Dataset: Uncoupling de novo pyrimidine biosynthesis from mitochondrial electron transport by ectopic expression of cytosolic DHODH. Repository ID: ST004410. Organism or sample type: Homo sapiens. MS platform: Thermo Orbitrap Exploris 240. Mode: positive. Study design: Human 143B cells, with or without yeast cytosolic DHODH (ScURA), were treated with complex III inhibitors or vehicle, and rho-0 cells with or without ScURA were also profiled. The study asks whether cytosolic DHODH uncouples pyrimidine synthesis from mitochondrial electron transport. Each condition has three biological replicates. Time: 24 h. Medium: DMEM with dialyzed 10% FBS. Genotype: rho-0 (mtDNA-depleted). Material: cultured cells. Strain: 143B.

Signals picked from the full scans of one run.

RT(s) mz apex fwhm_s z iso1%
915 424.865 2.3e5 24 - -
915 208.939 1.4e5 28 - -
916 446.847 3.3e5 23 - -
916 343.145 3.3e5 34 2 33
916 552.811 1.4e5 18 - -
916 570.847 1.2e5 19 - -
916 252.928 1.2e5 24 - -
916 508.847 9.6e4 22 - -
917 464.883 9.1e4 21 - -
917 380.901 6.8e4 24 - -
917 676.812 6.6e4 14 - -
918 318.900 3.0e5 26 - -
918 402.883 2.2e5 24 - -
918 560.810 1.0e5 25 - -
918 592.829 7.9e4 20 - -
918 530.829 7.9e4 17 - -
918 654.830 7.9e4 17 - -
918 296.918 7.2e4 28 - -
918 716.830 5.7e4 18 - -
919 340.882 7.9e5 23 1 4
919 380.875 4.5e5 24 - -
919 486.865 1.5e5 21 - -
919 358.893 8.1e4 25 - -
919 666.775 6.4e4 22 - -
920 644.793 8.2e4 23 - -
920 622.811 8.1e4 23 - -
920 632.848 7.9e4 18 - -
920 548.866 7.4e4 26 - -
920 600.829 6.1e4 25 - -
921 538.828 1.5e5 28 - -
921 684.811 1.0e5 25 - -
921 314.903 6.5e4 22 - -
921 614.811 6.5e4 16 - -
922 516.846 1.3e5 28 - -
922 432.864 1.0e5 37 - -
923 392.845 2.2e5 32 - -
923 370.863 2.0e5 35 - -
923 578.847 7.6e4 29 - -
924 326.874 3.8e5 34 - -
924 454.846 1.6e5 29 - -
924 476.828 9.0e4 28 - -
924 706.793 7.1e4 19 - -
927 494.864 9.1e4 33 - -
927 492.802 6.2e4 39 - -
928 348.882 2.0e5 38 - -
928 432.838 8.1e4 26 - -
928 700.785 5.7e4 33 - -
929 304.892 1.0e5 43 - -
929 410.882 6.0e4 37 - -
931 554.803 6.8e4 38 - -
931 286.881 6.4e5 39 - -
931 100.077 7.0e4 16 - -
932 264.899 1.0e6 47 - -
932 386.837 1.1e5 46 - -
932 590.792 7.6e4 28 - -
932 532.821 6.2e4 44 - -
933 74.097 1.3e5 6 - -
933 408.819 1.0e5 39 - -
933 568.809 9.3e4 30 - -
934 630.810 7.7e4 30 - -
934 448.812 6.6e4 41 - -
934 426.856 5.6e4 52 - -
935 364.855 8.6e4 34 - -
935 282.910 7.4e4 42 - -
936 194.085 7.7e5 45 - -
936 342.848 1.8e5 48 - -
936 470.820 8.6e4 42 - -
937 448.838 6.2e4 48 - -
938 302.855 2.8e5 35 - -
938 484.827 1.8e5 35 - -
938 584.784 7.5e4 23 - -
938 322.890 6.6e4 43 - -
938 344.872 5.6e4 41 - -
939 606.767 5.9e4 21 - -
942 280.873 5.1e5 36 - -
942 682.774 1.0e5 28 - -
943 462.845 4.2e5 39 - -
943 546.828 1.4e5 35 - -
944 500.801 1.3e5 27 - -
944 202.922 7.5e4 43 - -
945 318.829 7.9e4 24 - -
946 194.085 9.1e5 9 - -
946 296.847 1.0e5 29 - -
947 258.891 5.1e5 39 - -
947 456.837 2.6e5 34 - -
947 478.819 2.5e5 29 - -
947 562.802 8.8e4 28 - -
947 274.865 7.8e4 28 - -
947 300.908 5.8e4 42 - -
947 676.767 7.8e4 25 - -
947 698.749 7.2e4 23 - -
947 472.811 6.0e4 20 - -
948 654.785 9.1e4 25 - -
949 494.793 6.2e4 23 - -
950 440.863 5.3e5 41 - -
951 236.909 4.8e5 43 - -
951 638.810 1.8e5 35 - -
951 660.792 1.3e5 33 - -
952 302.896 5.5e4 41 - -
955 280.914 8.1e4 137 - -
955 277.095 7.3e4 23 - -
956 610.821 1.3e5 30 - -
956 289.237 5.6e4 194 - -
957 418.881 7.3e5 53 - -
957 301.942 6.3e4 135 - -
958 434.855 3.0e5 37 - -
958 632.803 1.0e5 32 - -
958 792.793 9.8e4 39 - -
959 239.139 9.4e5 59 - -
959 594.845 3.4e5 88 - -
959 616.827 2.4e5 43 - -
962 814.775 6.6e4 31 - -
962 176.966 5.9e4 29 - -
964 412.873 2.7e5 45 - -
964 214.927 1.8e5 58 - -
966 588.838 1.1e5 37 - -
967 396.899 1.1e6 115 - -
967 390.891 1.2e5 53 - -
968 176.967 6.9e4 14 - -
969 176.967 5.8e4 25 - -
971 770.811 1.2e5 70 - -
972 212.099 1.5e5 6 - -
972 418.869 8.2e4 105 - -
972 317.920 5.6e4 34 - -
976 212.088 7.6e4 18 - -
977 572.863 5.3e5 89 - -
979 176.967 6.3e4 11 - -
980 302.976 1.4e5 121 - -
980 255.232 5.8e4 68 - -
981 178.107 1.7e5 213 - -
981 594.832 7.8e4 81 - -
985 239.139 1.1e6 25 - -
985 104.071 8.9e5 85 - -
985 196.118 8.1e4 496 - -
987 193.998 1.1e6 112 - -
987 166.107 7.8e4 231 - -
989 398.875 1.3e5 85 - -
989 212.090 1.1e5 16 - -
991 257.978 2.8e5 96 - -
992 748.829 2.0e5 75 - -
992 84.044 7.1e4 182 - -
992 273.918 5.8e4 89 - -
993 176.976 5.8e4 68 - -
994 158.961 1.4e5 103 - -
994 118.086 1.0e5 229 - -
994 259.966 1.0e5 97 - -
995 98.071 6.7e4 12 - -
996 420.857 1.2e5 108 - -
996 179.091 7.3e4 491 - -
997 528.899 5.6e5 65 - -
999 396.887 2.0e5 92 1 16
999 610.809 7.1e4 54 - -
1002 550.881 7.8e5 75 - -
1002 376.893 7.2e4 68 - -
1003 552.857 1.0e5 57 - -
1003 431.909 8.8e4 58 - -
1004 214.099 1.0e5 89 - -
1004 222.029 6.5e4 71 - -
1005 196.080 1.0e5 115 - -
1006 239.139 1.1e6 173 - -
1006 97.991 1.9e5 145 - -
1006 191.111 5.6e4 105 - -
1007 572.851 1.2e5 71 - -
1008 176.975 6.4e4 18 - -
1008 280.994 2.7e5 88 - -
1008 392.915 1.4e5 71 - -
1008 412.864 1.2e5 82 - -
1008 257.948 1.1e5 110 - -
1008 354.940 7.9e4 68 - -
1008 414.863 5.5e4 81 - -
1009 416.874 6.9e4 103 - -
1010 190.107 5.0e5 181 - -
1010 704.863 1.6e5 60 - -
1010 566.845 9.6e4 58 - -
1010 212.088 9.6e4 47 - -
1010 588.826 9.4e4 54 - -
1011 213.098 9.6e5 101 - -
1011 172.116 1.7e5 228 - -
1011 285.200 1.3e5 93 - -
1012 104.071 9.1e5 33 - -
1012 726.847 2.0e5 67 - -
1012 374.905 1.3e5 74 - -
1012 315.942 9.3e4 87 - -
1012 408.855 5.5e4 67 - -
1012 764.793 5.4e4 48 - -
1013 235.966 2.3e5 92 - -
1013 239.967 1.4e5 106 - -
1013 574.839 9.9e4 65 - -
1013 393.920 9.3e4 67 - -
1014 284.197 7.4e5 103 - -
1014 271.227 1.6e5 178 - -
1014 299.258 8.3e4 188 - -
1015 390.882 8.8e4 61 - -
1015 409.853 6.3e4 52 - -
1015 430.837 6.1e4 84 - -
1016 214.091 5.6e5 105 1 9
1016 286.213 7.8e4 124 - -
1016 176.967 6.8e4 28 - -
1018 150.112 9.3e4 221 - -
1018 397.993 6.3e4 61 - -
